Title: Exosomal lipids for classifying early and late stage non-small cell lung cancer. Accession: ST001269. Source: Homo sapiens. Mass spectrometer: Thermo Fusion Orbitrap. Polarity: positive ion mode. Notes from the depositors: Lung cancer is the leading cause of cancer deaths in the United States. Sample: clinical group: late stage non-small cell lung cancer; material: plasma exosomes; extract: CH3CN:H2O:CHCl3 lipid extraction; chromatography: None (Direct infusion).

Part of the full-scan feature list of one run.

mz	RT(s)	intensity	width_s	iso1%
680.634	337	5.8e5	226	41
640.588	337	4.4e5	226	-
411.431	337	3.2e5	226	31
283.175	337	2.9e5	226	-
640.603	337	2.3e5	226	-
440.410	337	2.3e5	226	-
246.206	337	2.0e5	226	-
282.279	337	1.9e5	226	-
520.340	337	1.9e5	226	-
473.399	337	1.5e5	81	-
436.254	337	1.5e5	226	-
851.789	337	1.5e5	226	-
1194.818	337	1.5e5	226	87
277.180	337	1.5e5	226	-
360.238	337	1.5e5	226	-
217.083	337	1.5e5	205	-
600.468	337	1.4e5	232	-
271.274	337	1.2e5	65	-
300.199	337	1.1e5	226	-
460.254	337	1.1e5	243	-
474.291	337	1.1e5	178	-
731.741	337	1.1e5	215	-
498.901	337	1.1e5	151	-
796.621	337	1.0e5	221	-
694.635	337	1.0e5	226	-
430.914	337	1.0e5	113	-
312.253	337	9.9e4	59	-
882.760	337	9.5e4	221	-
255.123	337	9.5e4	38	-
732.554	337	9.3e4	38	-
415.211	337	9.2e4	226	-
742.575	337	7.9e4	215	-
167.070	337	7.8e4	97	-
1215.348	337	7.5e4	22	-
338.342	343	9.0e6	226	24
666.618	343	5.2e6	226	51
244.263	343	4.5e6	86	15
680.480	343	4.0e6	226	47
270.279	343	3.8e6	226	17
195.102	343	3.3e6	145	10
316.212	343	3.3e6	226	16
675.678	343	3.0e6	226	48
193.122	343	2.8e6	32	10
288.290	343	2.7e6	226	17
219.174	343	2.6e6	38	14
286.274	343	2.2e6	226	17
202.180	343	2.2e6	226	-
221.154	343	2.0e6	27	13
668.634	343	1.8e6	226	47
663.454	343	1.7e6	226	-
476.307	343	1.5e6	221	18
272.295	343	1.5e6	86	15
388.254	343	1.4e6	226	-
235.169	343	1.3e6	81	-
690.618	343	1.1e6	226	42
520.333	343	1.1e6	221	-
874.786	343	1.0e6	232	59
298.310	343	9.9e5	226	17
876.801	343	9.6e5	226	-
703.575	343	9.5e5	226	-
228.269	343	8.9e5	226	12
564.359	343	8.0e5	221	24
316.321	343	7.2e5	226	19
258.279	343	7.2e5	226	15
209.117	343	6.7e5	27	-
314.305	343	6.2e5	226	18
268.263	343	6.2e5	226	-
304.285	343	6.0e5	70	-
736.543	343	5.9e5	91	56
785.588	343	5.6e5	226	-
249.185	343	5.5e5	32	-
327.201	343	4.7e5	226	-
643.622	343	4.5e5	226	21
900.801	343	4.5e5	226	61
829.799	343	4.4e5	226	45
694.496	343	4.2e5	43	45
608.385	343	4.2e5	221	27
179.107	343	4.1e5	32	-
570.458	343	4.0e5	226	-
872.770	343	3.9e5	226	52
371.228	343	3.8e5	91	-
277.216	343	3.8e5	27	-
256.263	343	3.6e5	226	-
255.159	343	3.6e5	32	-
599.390	343	3.6e5	226	27
186.222	343	3.4e5	226	-
369.384	343	3.4e5	59	-
614.484	343	3.3e5	226	-
271.154	343	3.3e5	32	-
428.373	343	3.2e5	226	-
239.128	343	3.2e5	32	-
299.185	343	3.0e5	27	-
459.416	343	2.8e5	91	-
903.820	343	2.8e5	226	48
331.224	343	2.8e5	32	-
530.465	343	2.7e5	86	-
658.510	343	2.7e5	226	34
722.681	343	2.6e5	86	37
702.536	343	2.6e5	226	-
814.688	343	2.5e5	232	40
604.354	343	2.5e5	91	30
283.190	343	2.5e5	32	-
811.669	343	2.5e5	226	62
228.196	343	2.5e5	226	-
310.310	343	2.4e5	226	-
472.275	343	2.4e5	91	-
284.295	343	2.4e5	226	-
217.159	343	2.1e5	32	-
237.149	343	2.1e5	32	-
241.143	343	2.1e5	32	-
256.300	343	2.1e5	226	-
302.196	343	2.1e5	226	-
417.369	343	2.1e5	38	-
336.326	343	2.0e5	226	-
438.379	343	1.9e5	226	-
648.380	343	1.9e5	91	-
665.461	343	1.9e5	97	-
223.133	343	1.9e5	27	-
330.300	343	1.9e5	226	-
191.107	343	1.9e5	27	-
209.154	343	1.9e5	81	-
251.164	343	1.8e5	32	-
303.193	343	1.8e5	32	-
692.480	343	1.8e5	27	-
602.390	343	1.8e5	226	-
524.371	343	1.8e5	226	-
265.180	343	1.8e5	27	-
207.174	343	1.8e5	48	-
321.315	343	1.8e5	226	-
752.607	343	1.7e5	226	-
787.669	343	1.7e5	226	-
878.808	343	1.6e5	226	-
813.620	343	1.6e5	226	-
204.089	343	1.6e5	237	-
415.254	343	1.6e5	86	-
906.710	343	1.6e5	75	-
818.453	343	1.5e5	226	-
253.180	343	1.5e5	43	-
768.590	343	1.5e5	226	-
738.647	343	1.4e5	226	-
428.249	343	1.3e5	103	-
311.222	343	1.3e5	22	-
878.817	343	1.3e5	226	-
372.347	343	1.3e5	226	-
730.568	343	1.3e5	226	-
346.295	343	1.3e5	86	-
430.265	343	1.3e5	215	-
200.201	343	1.2e5	226	-
460.312	343	1.2e5	226	-
200.237	343	1.2e5	65	-
697.654	343	1.2e5	226	-
474.327	343	1.2e5	226	-
766.575	343	1.2e5	221	-
257.138	343	1.1e5	32	-
295.227	343	1.1e5	48	-
464.143	343	1.1e5	226	-
281.175	343	1.1e5	38	-
207.138	343	1.1e5	65	-
358.259	343	1.1e5	221	-
836.464	343	1.1e5	221	-
297.170	343	1.1e5	27	-
729.591	343	1.1e5	221	-
325.201	343	1.1e5	32	-
227.128	343	9.9e4	27	-
689.694	343	9.7e4	32	-
1315.203	343	9.6e4	54	113
284.331	343	9.5e4	221	-
606.546	343	9.4e4	75	-
317.209	343	9.3e4	32	-
227.164	343	8.9e4	27	-
384.223	343	8.7e4	81	-
606.370	343	8.6e4	81	-
397.306	343	8.3e4	221	-
211.096	343	8.2e4	22	-
490.322	343	7.6e4	205	-
349.178	343	7.5e4	22	-
622.365	343	7.4e4	70	-
664.603	343	7.2e4	194	-
173.450	348	2.3e5	102	-
205.087	359	6.0e2	24	-
1587.294	359	3.0e2	47	-
203.085	365	1.4e5	24	-
203.081	365	9.4e4	47	-
1214.874	365	2.4e3	24	-
205.092	365	2.0e3	65	-
202.075	365	1.1e3	59	-
1214.806	365	9.0e2	24	-
959.894	365	6.4e2	35	-
190.073	365	6.2e2	59	-
219.080	365	6.1e2	35	-
777.482	365	6.0e2	53	-
178.078	365	3.8e2	59	-
191.086	365	2.9e2	35	-
204.093	371	7.1e3	47	-
1214.932	371	1.4e3	35	-
202.081	371	1.1e3	35	-
1586.818	371	6.7e2	41	-
460.085	371	6.3e2	35	-
777.554	371	5.4e2	41	-
777.546	371	5.3e2	41	-
345.574	371	5.1e2	35	-
345.582	371	4.5e2	41	-
345.572	371	3.7e2	41	-
203.085	377	1.4e5	23	-
1586.897	377	6.9e2	41	-
959.918	377	5.3e2	35	-
777.491	377	4.0e2	53	-
460.103	377	3.5e2	35	-
202.078	383	5.1e5	23	-
189.070	383	3.4e3	65	-
201.070	383	2.0e3	65	-
1214.923	383	1.4e3	41	-
1214.902	383	9.8e2	29	-
200.062	383	9.2e2	41	-
190.065	383	7.9e2	59	-
1215.400	383	5.8e2	47	-
345.580	383	5.2e2	41	-
218.073	383	4.5e2	59	-
777.847	383	3.9e2	59	-
201.065	389	4.8e2	47	-
1586.790	389	4.4e2	41	-
345.569	389	4.2e2	41	-
642.596	389	3.6e2	29	-
187.219	389	2.3e2	53	-
204.084	395	7.8e3	65	-
202.076	395	1.8e3	47	-
460.096	395	6.0e2	59	-
202.081	395	5.8e2	41	-
203.085	400	1.4e5	29	-
205.097	400	1.4e3	59	-
202.072	400	5.1e2	59	-
215.073	406	1.8e3	59	-
202.073	406	5.7e2	59	-
202.083	406	4.8e2	59	-
202.083	406	3.3e2	41	-
201.971	406	3.1e2	59	-
201.644	406	3.0e2	59	-
202.079	412	3.2e3	24	-
353.136	429	1.7e6	22	19
182.190	429	5.9e5	22	-
402.228	429	5.9e5	22	-
546.400	429	4.9e5	33	-
634.453	429	4.7e5	54	38
665.272	429	4.1e5	27	41
384.217	429	3.9e5	27	-
502.374	429	3.5e5	44	24
371.146	429	3.3e5	27	-
214.253	429	3.1e5	22	-
683.283	429	2.9e5	27	42
458.348	429	2.5e5	44	24
173.450	429	2.0e5	44	-
444.405	429	1.8e5	38	-
550.468	429	1.8e5	27	-
348.181	429	1.7e5	22	-
714.364	429	1.7e5	27	-
723.508	429	1.7e5	44	-
427.378	429	1.7e5	22	-
732.374	429	1.7e5	27	47
678.327	429	1.6e5	27	-
810.558	429	1.6e5	49	41
660.317	429	1.6e5	22	-
449.360	429	1.5e5	22	-
414.321	429	1.4e5	49	-
413.266	429	1.3e5	33	-
355.105	429	1.3e5	27	-
767.535	429	1.2e5	60	-
832.241	429	1.2e5	38	-
233.190	429	1.2e5	27	-
906.259	429	1.2e5	33	-
594.161	429	1.1e5	22	128
369.110	429	1.1e5	22	-
980.278	429	1.1e5	27	-
692.625	429	1.0e5	38	-
389.113	429	1.0e5	22	-
393.298	429	9.0e4	38	-
242.284	429	8.9e4	60	-
506.442	429	8.2e4	22	-
1054.297	429	8.1e4	22	-
469.329	429	7.1e4	97	-
854.584	429	7.0e4	33	-
282.191	429	6.4e4	59	-
282.204	429	6.3e4	113	-
432.238	429	5.7e4	43	-
810.601	435	1.0e6	49	-
761.588	435	9.0e5	44	-
808.585	435	4.9e5	60	-
902.817	435	3.0e5	54	-
441.298	435	1.1e5	49	-
732.552	435	6.7e4	38	-
496.421	435	6.5e4	65	-
412.434	435	5.9e4	32	-
565.567	435	5.3e4	75	-
301.205	440	7.5e4	113	-
452.395	440	6.8e4	65	-
731.741	440	6.3e4	194	-
627.855	440	6.1e4	54	-
433.331	440	5.1e4	27	-
815.697	446	8.6e4	81	-
417.369	446	7.6e4	124	-
654.603	446	6.3e4	151	-
563.330	446	5.6e4	48	-
554.393	446	5.3e4	43	-
824.770	446	4.8e4	44	-
310.238	446	4.5e4	59	-
647.459	451	1.1e6	119	46
549.507	451	1.7e5	92	-
686.418	451	1.1e5	108	-
774.594	451	6.9e4	59	-
372.259	451	6.7e4	22	-
158.154	451	6.6e4	43	-
592.390	451	6.5e4	172	-
352.160	451	6.1e4	32	-
198.185	451	6.1e4	27	-
865.668	451	5.8e4	97	-
759.221	451	5.3e4	60	-
512.504	451	5.3e4	38	-
284.331	451	5.0e4	38	-
239.162	451	4.8e4	27	-
553.459	456	1.0e5	102	-
664.603	456	6.2e4	38	-
896.770	456	5.8e4	54	-
732.552	462	8.5e4	97	-
569.433	462	7.6e4	54	-
315.309	462	6.6e4	118	-
483.409	462	6.5e4	75	-
402.270	462	5.9e4	118	-
1196.824	462	5.1e4	59	-
611.184	462	4.9e4	38	-
532.369	467	7.6e4	183	-
1018.971	472	5.8e4	38	-
430.265	472	5.7e4	54	-
296.258	472	5.1e4	48	-
810.601	478	9.5e5	27	-
463.150	478	8.8e4	102	-
705.582	478	7.2e4	81	-
562.343	478	6.3e4	32	-
603.393	478	5.9e4	48	-
727.908	483	6.6e4	97	-
682.639	483	6.2e4	145	-
429.089	483	6.0e4	54	-
503.325	483	5.0e4	70	-
498.901	494	9.9e4	135	-
815.700	494	7.6e4	54	-
896.718	494	5.4e4	48	-
1330.221	494	5.4e4	70	-
810.601	499	1.1e6	59	-
761.588	499	9.9e5	102	-
808.585	499	5.0e5	54	-
902.817	499	3.6e5	54	-
739.650	499	6.8e4	81	-
786.656	499	6.1e4	54	-
271.274	499	5.4e4	32	-
904.591	499	5.4e4	43	-
544.340	505	4.5e4	32	-
725.557	510	5.0e4	48	-
759.221	516	6.2e4	102	-
685.203	516	5.5e4	75	-
490.322	516	4.8e4	38	-
732.553	521	8.1e4	92	-
904.824	521	6.7e4	200	-
446.296	521	5.5e4	70	-
1329.218	526	6.0e4	86	-
689.555	526	5.8e4	145	-
902.817	532	3.2e5	22	-
792.590	532	5.9e4	59	-
358.308	532	5.5e4	97	-
742.619	537	6.0e4	54	-
441.413	537	5.8e4	124	-
565.567	537	5.4e4	54	-
692.406	537	5.3e4	38	-
217.180	537	4.9e4	27	-
496.421	542	5.4e4	54	-
815.697	548	8.1e4	38	-
432.238	548	4.9e4	59	-
341.243	553	5.5e4	38	-
442.353	559	6.1e4	113	-
603.393	559	5.7e4	92	-
819.456	559	5.1e4	48	-
810.601	564	1.1e6	32	-
808.585	564	4.5e5	48	-
739.650	564	5.7e4	75	-
718.401	564	5.4e4	43	-
310.238	564	5.3e4	65	-
441.298	564	4.9e4	32	-
277.216	564	4.8e4	92	-
801.684	569	5.5e4	113	-
278.245	569	5.1e4	81	-
1325.266	575	8.6e4	167	-
239.162	580	4.5e4	32	-
732.553	586	9.9e4	43	-
696.438	586	7.3e4	135	-
236.113	586	6.2e4	81	-
695.499	586	5.6e4	32	-
432.368	586	5.3e4	38	-
316.285	586	5.2e4	172	-
810.601	596	9.2e5	22	-
853.725	596	4.8e4	48	-
282.191	607	5.4e4	32	-
808.585	612	4.0e5	22	-
